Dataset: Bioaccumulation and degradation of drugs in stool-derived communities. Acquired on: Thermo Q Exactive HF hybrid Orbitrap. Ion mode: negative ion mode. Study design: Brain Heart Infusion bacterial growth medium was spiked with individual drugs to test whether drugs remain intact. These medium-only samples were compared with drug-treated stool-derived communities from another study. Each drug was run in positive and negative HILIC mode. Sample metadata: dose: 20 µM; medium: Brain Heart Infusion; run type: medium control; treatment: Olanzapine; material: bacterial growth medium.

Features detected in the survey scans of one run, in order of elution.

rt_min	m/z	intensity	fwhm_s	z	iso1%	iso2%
2.39	298.177	2.4e5	5	-	-	-
2.39	130.061	1.9e5	3	-	-	-
2.39	246.088	1.6e5	2	-	-	-
2.39	152.048	1.5e5	2	-	-	-
2.39	452.216	1.4e5	2	-	-	-
2.40	188.056	8.5e5	6	1	10	-
2.40	534.297	4.0e5	2	1	31	-
2.40	367.154	2.1e5	2	-	-	-
2.40	514.325	2.0e5	2	-	-	-
2.40	525.305	1.9e5	3	-	-	-
2.40	420.235	1.5e5	2	-	-	-
2.41	190.928	7.6e5	6	-	-	-
2.41	226.131	6.2e5	2	-	-	-
2.41	146.938	4.3e5	6	-	-	-
2.41	253.120	1.5e5	3	-	-	-
2.41	272.137	1.3e5	2	-	-	-
2.41	406.220	1.4e6	2	1	19	-
2.41	400.170	1.3e6	2	1	15	-
2.41	573.362	1.2e6	2	1	32	-
2.41	502.325	9.2e5	2	1	28	-
2.41	417.199	3.2e5	2	-	-	-
2.41	335.183	2.9e5	2	-	-	-
2.41	137.986	2.1e5	3	-	-	-
2.42	310.078	1.0e6	2	-	-	-
2.42	728.346	6.3e5	2	1	38	-
2.42	633.326	3.8e5	5	1	37	-
2.42	157.061	3.8e5	3	-	-	-
2.42	100.003	2.1e5	3	-	-	-
2.42	374.087	1.7e5	2	-	-	-
2.42	329.134	1.6e5	2	-	-	-
2.42	71.545	1.3e5	2	-	-	-
2.43	387.225	9.6e5	2	1	18	-
2.43	219.044	8.4e5	3	-	-	-
2.43	202.072	7.0e5	3	1	11	-
2.43	61.987	4.7e5	2	-	-	-
2.43	241.083	4.3e5	2	-	-	-
2.43	349.173	2.9e5	3	-	-	-
2.43	516.250	2.9e5	2	-	-	-
2.43	368.120	2.4e5	4	-	-	-
2.43	399.108	2.2e5	2	-	-	-
